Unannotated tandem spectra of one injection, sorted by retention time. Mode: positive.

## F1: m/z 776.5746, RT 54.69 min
STRONG [above 25% of base peak] at m/z 758.6526	390.3342	387.3507.
WEAK [below 25%] at m/z 717.6034	716.6560	635.6205	416.3172	413.3350	392.3139	391.3108	388.3336	385.3117	364.2854	184.0428.

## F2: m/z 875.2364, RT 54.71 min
STRONG [above 25% of base peak] at m/z 857.5812	856.6562	816.5634	815.6608	814.5149	689.7712	618.3438	292.1217	221.0282	183.9333.
WEAK [below 25%] at m/z 858.2694	838.7063	800.9138	786.6401	692.5659	690.8333	657.5447	648.3846	617.4009	592.5107	591.4829	590.3090	578.5768	524.4260	506.3953	504.4288	291.1962	222.0417.

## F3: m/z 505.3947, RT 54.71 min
STRONG [above 25% of base peak] at m/z 491.8374	447.2864	446.2742	417.0338	408.2827	346.9723	300.0620	281.2621	278.9035	261.7051	259.0728	244.9955	184.0725	163.0138	149.0439	124.9983	117.9050	109.0996	101.8721	90.8622.

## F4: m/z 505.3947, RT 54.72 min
STRONG [above 25% of base peak] at m/z 488.3093	487.4752	460.3915	447.3362	417.1357	283.0319	281.0347.
WEAK [below 25%] at m/z 489.0874	470.3293	469.4877	463.3105	462.5349	449.4714	446.3317	445.3732	419.1836	418.1219	415.1787	413.4656	343.0449	293.2563	283.9900	282.0908	266.3273	265.3002	235.1819	221.1926	205.2095.

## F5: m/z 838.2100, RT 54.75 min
STRONG [above 25% of base peak] at m/z 653.5984	652.5774	447.1097	373.1461	184.0164.
WEAK [below 25%] at m/z 820.4962	756.6281	651.6872	449.1219	448.1523	446.1711	445.1970	433.1606	432.1402	431.1876	430.1336	429.0739	375.1060	374.0869	372.1066	371.1808	357.1126	356.0825	355.1538	343.1141	268.9653	267.0640	185.0494.

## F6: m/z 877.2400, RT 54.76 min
STRONG [above 25% of base peak] at m/z 859.8488	858.9265	834.7390	832.1017	817.5938	816.6797	813.8929	760.7736	656.3342	620.4194	577.5693	560.4518	505.5714	504.4553	479.4549	478.4700	221.1321.
WEAK [below 25%] at m/z 841.0819	818.6865	732.5376	719.5322	693.7136	561.4940	536.6093	506.4680	266.2550	241.0591	184.0259.

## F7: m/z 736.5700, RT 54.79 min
STRONG [above 25% of base peak] at m/z 185.0759	184.0723.
WEAK [below 25%] at m/z 186.0766	124.9992.

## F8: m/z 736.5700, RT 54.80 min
STRONG [above 25% of base peak] at m/z 184.9982	183.9753.
WEAK [below 25%] at m/z 186.0247.

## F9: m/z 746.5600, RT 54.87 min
STRONG [above 25% of base peak] at m/z 605.6221.
WEAK [below 25%] at m/z 703.5189	604.6685	603.6304	577.6028	184.0464.

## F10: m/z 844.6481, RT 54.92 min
STRONG [above 25% of base peak] at m/z 826.6697	703.7207	659.6570.
WEAK [below 25%] at m/z 827.5485	808.7561	801.7523	786.6664	785.5342	784.6798	756.7915	658.7137	657.6412	605.8313	580.3904	578.5890	564.1749	506.2944	185.0455	184.0404.

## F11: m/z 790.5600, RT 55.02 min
STRONG [above 25% of base peak] at m/z 747.5730	649.6075	605.6504.
WEAK [below 25%] at m/z 772.7772	748.4185	731.5769	667.6134	650.4470	404.3587	186.0460	185.0924	184.0423.

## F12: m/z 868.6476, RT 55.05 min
STRONG [above 25% of base peak] at m/z 810.6669	783.6188	683.6182.
WEAK [below 25%] at m/z 851.7654	850.6029	825.6267	816.3590	809.7299	808.5930	803.3081	781.6057	779.9968	770.4525	764.5414	757.6903	756.7716	727.7747	661.7156	640.9601	629.7281	613.6235	606.7482	584.2743	577.7521	564.4463	554.2839	504.4023	430.2910.

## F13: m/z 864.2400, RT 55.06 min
STRONG [above 25% of base peak] at m/z 805.7239	782.6201	355.0271	184.0429.
WEAK [below 25%] at m/z 847.7802	846.7399	845.7629	828.7781	815.2255	805.0480	803.6709	744.7948	679.7390	678.8386	593.3742	577.2571	447.0782	445.2045	430.1665	429.1227	373.1445	372.2013	371.1464	357.1001	356.2347	283.2380	280.9970	185.0284.

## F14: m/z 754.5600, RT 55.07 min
STRONG [above 25% of base peak] at m/z 736.6038	695.5170	613.6168	391.2949	390.3108	366.2648	365.2619	364.2547.
WEAK [below 25%] at m/z 735.7245	694.6310	571.4515	392.3129	389.2987	267.2441	266.2401.

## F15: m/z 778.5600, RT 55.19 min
STRONG [above 25% of base peak] at m/z 184.0723.
WEAK [below 25%] at m/z 683.7525	394.2991	393.2953	392.2907	390.2756	389.3017	387.2787	386.2752	385.2708	296.3222	295.3170	294.3146	292.2986	186.0769	185.0761	147.1164	146.1045	145.1002	131.1655	121.1008	119.0855	107.0849	105.0695	104.1070	95.0854	93.0693	91.0538.

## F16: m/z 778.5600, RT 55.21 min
STRONG [above 25% of base peak] at m/z 760.6389	394.2677	393.3008	392.3142	390.2949	386.2949.
WEAK [below 25%] at m/z 759.6320	735.6582	734.5522	637.5862	416.3842	391.3107	389.3460	388.2721	387.2960	385.2841	295.2996	184.0635.

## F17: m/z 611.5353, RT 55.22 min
STRONG [above 25% of base peak] at m/z 593.5914	356.0886	355.1140	284.2700	283.2678	279.2700.
WEAK [below 25%] at m/z 594.3578	579.2824	578.1754	575.5506	555.5551	537.5851	373.2914	372.1352	357.1058	331.3456	329.3425	315.3564	313.2652	312.3121	311.3182	295.2271	282.0586	281.1519	277.2719	261.3280	255.2243	221.0729.

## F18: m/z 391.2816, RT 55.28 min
STRONG [above 25% of base peak] at m/z 279.1591	148.9843	113.1137.
WEAK [below 25%] at m/z 373.3389	294.3191	293.3253	292.3348	261.0696	233.0529	167.0099.

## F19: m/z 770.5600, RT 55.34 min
STRONG [above 25% of base peak] at m/z 629.5789.
WEAK [below 25%] at m/z 711.5386	630.3670	628.7871	627.6759	184.0152.

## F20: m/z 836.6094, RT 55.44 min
STRONG [above 25% of base peak] at m/z 651.5626	183.9927.
WEAK [below 25%] at m/z 778.6738	777.6007	776.5786	652.4463	524.3599	371.0118.

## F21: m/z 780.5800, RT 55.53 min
STRONG [above 25% of base peak] at m/z 390.3071	184.0722.
WEAK [below 25%] at m/z 721.4718	597.4800	575.4995	392.2797	391.3100	389.3040	293.3025	292.2982	146.9811	132.1016	121.1011	107.0850	104.1065	100.1111	95.0852	93.0698.

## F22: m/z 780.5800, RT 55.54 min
STRONG [above 25% of base peak] at m/z 762.6484	392.2834	391.3087	390.3392.
WEAK [below 25%] at m/z 761.6361	721.5631	720.5648	639.6990	597.5112	395.3129	394.3156	393.2784	389.3488	184.0288.

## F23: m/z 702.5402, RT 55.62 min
STRONG [above 25% of base peak] at m/z 390.3345	364.2935	339.3196.
WEAK [below 25%] at m/z 684.6262	364.9985	313.3077.

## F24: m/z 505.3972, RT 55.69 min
STRONG [above 25% of base peak] at m/z 487.4552	460.3375	447.4041.
WEAK [below 25%] at m/z 496.9683	490.0699	488.5699	469.4241	464.2004	461.5388	459.3187	445.4776	442.2620	417.1684	405.4789	387.4058	355.3575	351.2507	342.2100	341.2617	331.3159	283.0413	282.0975	281.1380	269.7561	268.2738	209.1920	184.0454	167.1821.

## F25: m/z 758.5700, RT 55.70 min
STRONG [above 25% of base peak] at m/z 699.5702	698.5729	294.3490	184.0217.
WEAK [below 25%] at m/z 740.7990	697.7048	660.6069	659.6417	617.6539	575.6067	574.5928	573.5999	503.2036	429.1797	281.0558.

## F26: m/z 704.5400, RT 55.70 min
STRONG [above 25% of base peak] at m/z 341.2939	340.2913	339.2880	184.0723.
WEAK [below 25%] at m/z 686.5355	391.2776	366.2651	365.2626	364.2593	315.2782	314.2755	313.2725	267.2864	266.2835	185.0758	135.1161	95.0852.

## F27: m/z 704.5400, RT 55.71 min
STRONG [above 25% of base peak] at m/z 686.5936	366.2209	365.2455	364.2541	340.3009.
WEAK [below 25%] at m/z 392.2857	391.2990	390.2748	341.2816	339.2999	315.3146	314.2621	313.2825	184.0341.

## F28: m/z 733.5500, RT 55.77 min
STRONG [above 25% of base peak] at m/z 184.0148.
WEAK [below 25%] at m/z 715.7979	635.7115	613.6803	592.6187	184.9990.

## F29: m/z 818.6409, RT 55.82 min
STRONG [above 25% of base peak] at m/z 774.6001	759.6084	758.6167	677.6368	633.6776	184.0463.
WEAK [below 25%] at m/z 801.8042	800.7109	799.7617	775.6376	773.6565	760.6644	757.8290	734.7118	695.5814	694.6013	676.6127	675.7543	656.7749	634.6031	550.4396	508.5195.

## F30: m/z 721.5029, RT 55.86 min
STRONG [above 25% of base peak] at m/z 580.5833	184.9944	184.0234.
WEAK [below 25%] at m/z 704.6180	703.7029	702.6880	687.9280	686.6245	685.6356	676.7484	675.8055	663.5525	662.5585	661.5956	658.7267	640.6484	623.6016	602.6154	597.5988	596.6315	579.6619	578.6860	577.5916	552.6783	551.9020	538.8798	392.4693	186.0488.

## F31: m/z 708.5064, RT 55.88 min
STRONG [above 25% of base peak] at m/z 551.3262	495.2638.
WEAK [below 25%] at m/z 607.3889	439.2017	184.0724.

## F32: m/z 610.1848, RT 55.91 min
STRONG [above 25% of base peak] at m/z 355.0689	285.0087	221.0836.
WEAK [below 25%] at m/z 489.0541	418.9942	416.0360	415.0355	401.9839	400.9837	356.0694	344.9756	300.0613	299.0609	286.0089	283.2625	282.0508	281.0504	266.9982	239.0942	225.0421	222.0838	167.0549	149.0444.

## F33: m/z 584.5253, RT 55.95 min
STRONG [above 25% of base peak] at m/z 567.5041	549.5049	339.2504	313.2244	311.2140	285.2026.
WEAK [below 25%] at m/z 568.1674	566.6663	521.3668.

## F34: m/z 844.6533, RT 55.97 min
STRONG [above 25% of base peak] at m/z 826.6812	659.6711.
WEAK [below 25%] at m/z 827.7178	825.9899	801.6439	800.6930	786.6294	785.6210	784.5909	760.6796	759.6624	754.8661	746.6622	721.6683	703.6763	682.6526	661.5414	658.7149	638.7031	588.4041	564.3657	232.0562	183.9720.

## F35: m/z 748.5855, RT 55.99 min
STRONG [above 25% of base peak] at m/z 184.0515.
WEAK [below 25%] at m/z 730.6018	705.5439	607.6222	385.2753	364.2770.

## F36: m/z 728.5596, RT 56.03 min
STRONG [above 25% of base peak] at m/z 390.3345	339.3656.
WEAK [below 25%] at m/z 710.6401	587.6029	391.2306.

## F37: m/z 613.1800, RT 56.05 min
STRONG [above 25% of base peak] at m/z 358.0663	357.0659	356.0686	355.0682	287.0052	286.0083	221.0830	149.0441.
WEAK [below 25%] at m/z 421.9917	418.0331	403.9799	402.9810	302.0577	301.0568	300.0606	299.0599	288.0055	285.0078	284.0472	283.0474	282.0502	281.0493	240.0937	239.0934	223.0798	222.0834	151.0405	150.0431.

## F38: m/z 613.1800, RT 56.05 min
STRONG [above 25% of base peak] at m/z 358.1305	357.1037	356.1147	355.1179.
WEAK [below 25%] at m/z 596.2137	595.4242	580.2007	374.1273	373.1393	372.1816	371.2076	284.0908	283.0401	282.0708	281.1631	268.0347	223.0872	222.1250	221.0731.

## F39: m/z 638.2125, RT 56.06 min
STRONG [above 25% of base peak] at m/z 621.4048	620.6714	619.6813	593.0645	582.2513	581.3063	519.1348	429.2508	355.0738	311.3285	309.3185	284.2185	283.1687.
WEAK [below 25%] at m/z 629.0797	602.6953	593.8174	577.1954	575.6324	533.4650	521.4839	518.1779	497.5558	371.2840	339.1922	312.3169	310.3036	305.3361	183.2265.

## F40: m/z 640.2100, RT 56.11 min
STRONG [above 25% of base peak] at m/z 622.6324	621.7652	595.8708	594.8768	580.6006	576.6168	569.4300	563.5029	524.3085	521.1722	519.5456	455.3030	431.2046	357.0995	311.2458	307.3401	289.2001	283.2219	255.2990	251.1190	154.0183.
WEAK [below 25%] at m/z 605.4628	562.2394	520.2947	473.3948	470.2717	384.3490	355.1069.

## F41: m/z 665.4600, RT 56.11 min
STRONG [above 25% of base peak] at m/z 553.3318	552.3290	497.2694	496.2665.
WEAK [below 25%] at m/z 609.3940	608.3903	551.3257	495.2631	441.2076	440.2048	439.2033.

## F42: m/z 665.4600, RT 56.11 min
STRONG [above 25% of base peak] at m/z 609.4136.
WEAK [below 25%] at m/z 610.1464	608.5187	607.6792	553.3839	552.3907.

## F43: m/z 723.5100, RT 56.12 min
STRONG [above 25% of base peak] at m/z 664.6073	599.5419.
WEAK [below 25%] at m/z 706.6115	705.4847	680.6495	679.5536	678.6254	663.7306	660.6932	625.6182	608.5569	582.5951	577.6781	185.1060	184.0874.

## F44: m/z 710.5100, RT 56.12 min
STRONG [above 25% of base peak] at m/z 553.3322	552.3289	497.2695	496.2666.
WEAK [below 25%] at m/z 665.4595	609.3937	608.3907	551.3236	495.2632	441.2069	440.2046	439.2015	292.2984.

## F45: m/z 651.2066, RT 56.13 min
STRONG [above 25% of base peak] at m/z 634.6782	633.5731	341.4067	184.0959.
WEAK [below 25%] at m/z 643.0959	632.7545	606.6296	605.5926	598.4877	594.5378	592.8948	587.6415	575.5704	574.6420	561.3204	557.5471	546.5314	539.5098	461.5552	407.3749	380.4468	296.8723	293.2822	245.2373	223.2106	211.1646	153.0459	149.1720.

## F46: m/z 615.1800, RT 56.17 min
STRONG [above 25% of base peak] at m/z 360.0638	359.0631	358.0660	357.0656	356.0692	287.0052	223.0793.
WEAK [below 25%] at m/z 418.0326	405.9770	404.9779	303.0547	302.0575	301.0578	289.0006	288.0054	286.0096	285.0062	284.0474	283.0466	282.0510	241.0906	240.0953	239.0940	224.0803	222.0837	221.0831	151.0406	149.0440.

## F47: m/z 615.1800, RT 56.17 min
STRONG [above 25% of base peak] at m/z 360.0219	359.0424	358.0460	357.0291	356.0339.
WEAK [below 25%] at m/z 598.0871	582.1718	581.2275	376.0767	375.0693	374.1725	373.0867	355.0296	285.2256	284.0171	283.0372	282.0882	224.1003	223.0563	222.0249	221.0306.

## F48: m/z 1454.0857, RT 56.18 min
STRONG [above 25% of base peak] at m/z 184.0721.
WEAK [below 25%] at m/z 1338.7915	1297.2529	1067.3317	1067.2579	1016.9333	651.8489	596.6533	567.5522	388.9012	294.0970	246.0546	219.1512	185.0760	153.0097	112.0695.

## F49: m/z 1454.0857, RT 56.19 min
STRONG [above 25% of base peak] at m/z 736.6952	735.6962	734.5541	720.5426	719.6263	718.7923.
WEAK [below 25%] at m/z 1435.9216	1425.9220	1395.7496	1214.1647	1154.7755	1107.2377	1047.8253	1003.6899	919.6801	918.9744	917.6924	903.7897	902.7365	901.7433	854.5822	844.7234	805.4032	750.6786	749.7841	748.6836	737.6095	733.0771.

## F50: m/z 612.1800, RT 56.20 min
STRONG [above 25% of base peak] at m/z 357.0660	356.0688	355.0683	285.0082	221.0833.
WEAK [below 25%] at m/z 420.9911	417.0333	402.9807	401.9829	400.9812	346.9727	301.0575	300.0609	299.0603	287.0052	286.0085	283.0469	282.0502	281.0500	266.9973	241.0904	240.0948	239.0936	223.0796	222.0836	167.0546	151.0409	149.0442.

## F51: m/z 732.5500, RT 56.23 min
STRONG [above 25% of base peak] at m/z 184.0270.
WEAK [below 25%] at m/z 714.7468	634.5923	633.6033	591.6042	464.2434	463.2481.

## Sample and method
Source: Mus musculus
Mass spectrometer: LTQ Orbitrap Velos
Study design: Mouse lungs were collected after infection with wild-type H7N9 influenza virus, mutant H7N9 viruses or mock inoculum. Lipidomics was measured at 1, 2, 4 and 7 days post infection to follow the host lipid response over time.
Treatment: mock infection (PBS)
Method: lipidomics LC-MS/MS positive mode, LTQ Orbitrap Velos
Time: 4 days
Material: lung
Project: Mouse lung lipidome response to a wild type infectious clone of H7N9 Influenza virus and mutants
